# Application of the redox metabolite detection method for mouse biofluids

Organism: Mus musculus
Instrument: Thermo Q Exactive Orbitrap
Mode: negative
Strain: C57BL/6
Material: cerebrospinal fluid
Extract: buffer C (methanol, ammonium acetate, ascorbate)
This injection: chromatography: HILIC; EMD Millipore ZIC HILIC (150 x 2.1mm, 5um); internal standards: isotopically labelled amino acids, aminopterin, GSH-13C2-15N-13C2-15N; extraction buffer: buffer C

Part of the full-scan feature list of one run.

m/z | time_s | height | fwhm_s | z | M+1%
188.930 | 1175 | 6.7e4 | 18 | - | -
825.063 | 1175 | 6.4e4 | 18 | - | -
803.407 | 1175 | 4.4e4 | 20 | - | -
767.752 | 1175 | 3.8e4 | 14 | - | -
165.973 | 1175 | 3.7e4 | 29 | - | -
984.177 | 1175 | 2.6e4 | 8 | - | -
613.802 | 1176 | 1.1e5 | 36 | - | -
652.791 | 1176 | 1.9e5 | 36 | - | -
246.942 | 1176 | 1.8e5 | 33 | - | -
789.408 | 1176 | 1.8e5 | 45 | - | -
232.925 | 1176 | 8.6e4 | 34 | - | -
343.897 | 1176 | 7.8e4 | 29 | - | -
739.262 | 1176 | 7.5e4 | 33 | - | -
979.347 | 1176 | 6.4e4 | 41 | - | -
478.858 | 1176 | 5.2e4 | 55 | - | -
874.051 | 1176 | 5.2e4 | 26 | - | -
84.991 | 1176 | 4.0e4 | 23 | - | -
297.153 | 1176 | 2.1e4 | 5 | - | -
171.960 | 1178 | 1.9e5 | 33 | - | -
187.955 | 1178 | 1.4e5 | 36 | - | -
142.982 | 1178 | 7.9e4 | 38 | - | -
82.975 | 1178 | 7.8e4 | 6 | - | -
270.942 | 1178 | 7.0e4 | 29 | - | -
754.421 | 1178 | 4.6e4 | 7 | - | -
167.961 | 1178 | 4.1e4 | 30 | - | -
250.940 | 1178 | 3.2e4 | 21 | - | -
124.002 | 1178 | 3.0e4 | 38 | - | -
335.398 | 1178 | 2.9e4 | 13 | - | -
468.855 | 1178 | 2.5e4 | 12 | - | -
454.352 | 1178 | 2.4e4 | 13 | 2 | 74
489.853 | 1178 | 2.0e4 | 12 | - | -
292.892 | 1178 | 2.0e4 | 6 | - | -
359.892 | 1179 | 1.0e5 | 26 | - | -
336.901 | 1179 | 1.4e5 | 28 | - | -
293.920 | 1179 | 1.3e5 | 28 | - | -
402.873 | 1179 | 1.2e5 | 32 | - | -
190.955 | 1179 | 9.5e4 | 33 | - | -
228.922 | 1179 | 7.3e4 | 5 | - | -
508.836 | 1179 | 5.2e4 | 26 | - | -
790.076 | 1179 | 4.2e4 | 17 | - | -
295.405 | 1179 | 3.8e4 | 17 | - | -
346.914 | 1179 | 2.7e4 | 7 | - | -
81.991 | 1179 | 2.2e4 | 7 | - | -
111.020 | 1179 | 2.1e4 | 11 | - | -
653.795 | 1179 | 2.0e4 | 23 | - | -
401.370 | 1180 | 1.7e5 | 33 | - | -
897.708 | 1181 | 2.3e5 | 48 | - | -
579.812 | 1181 | 2.2e5 | 27 | - | -
453.850 | 1181 | 1.8e5 | 32 | - | -
348.388 | 1181 | 1.7e5 | 29 | 2 | 60
873.383 | 1181 | 1.7e5 | 41 | - | -
207.953 | 1181 | 1.5e5 | 36 | - | -
253.927 | 1181 | 1.4e5 | 28 | - | -
204.971 | 1181 | 1.1e5 | 27 | - | -
719.266 | 1181 | 8.4e4 | 41 | 2 | 79
613.301 | 1181 | 7.7e4 | 22 | - | -
162.953 | 1181 | 6.8e4 | 7 | - | -
399.884 | 1181 | 6.8e4 | 28 | - | -
614.803 | 1181 | 5.3e4 | 33 | - | -
909.037 | 1181 | 5.3e4 | 9 | - | -
944.361 | 1181 | 5.0e4 | 20 | - | -
134.047 | 1181 | 4.7e4 | 50 | - | -
465.856 | 1181 | 4.5e4 | 24 | - | -
296.919 | 1181 | 4.4e4 | 26 | - | -
310.935 | 1181 | 4.4e4 | 26 | - | -
240.950 | 1181 | 3.9e4 | 32 | - | -
389.878 | 1181 | 3.8e4 | 7 | - | -
220.147 | 1181 | 3.3e4 | 20 | - | -
909.708 | 1181 | 2.9e4 | 6 | - | -
298.047 | 1181 | 2.7e4 | 14 | - | -
173.082 | 1181 | 2.6e4 | 7 | - | -
692.785 | 1181 | 2.6e4 | 30 | - | -
402.884 | 1181 | 2.5e4 | 30 | - | -
419.867 | 1181 | 2.5e4 | 20 | - | -
418.867 | 1181 | 2.0e4 | 15 | - | -
684.111 | 1181 | 2.0e4 | 12 | - | -
80.012 | 1182 | 2.5e5 | 45 | - | -
860.052 | 1182 | 2.0e5 | 41 | - | -
802.739 | 1182 | 1.6e5 | 47 | - | -
838.062 | 1182 | 1.6e5 | 47 | - | -
441.864 | 1182 | 1.6e5 | 32 | - | -
228.923 | 1182 | 1.5e5 | 2 | - | -
754.087 | 1182 | 1.4e5 | 36 | - | -
758.759 | 1182 | 1.2e5 | 44 | - | -
944.027 | 1182 | 1.2e5 | 30 | - | -
188.931 | 1182 | 1.2e5 | 6 | - | -
202.953 | 1182 | 1.1e5 | 33 | - | -
100.002 | 1182 | 1.1e5 | 32 | - | -
162.954 | 1182 | 1.1e5 | 15 | - | -
100.982 | 1182 | 1.0e5 | 10 | - | -
683.443 | 1182 | 1.0e5 | 32 | - | -
666.282 | 1182 | 9.5e4 | 13 | - | -
772.249 | 1182 | 8.6e4 | 39 | 2 | 65
208.954 | 1182 | 8.0e4 | 38 | - | -
686.280 | 1182 | 7.8e4 | 37 | 2 | 75
970.688 | 1182 | 7.7e4 | 51 | - | -
878.215 | 1182 | 7.4e4 | 14 | - | -
792.245 | 1182 | 7.3e4 | 44 | 2 | 54
803.074 | 1182 | 7.0e4 | 7 | - | -
134.973 | 1182 | 6.8e4 | 36 | - | -
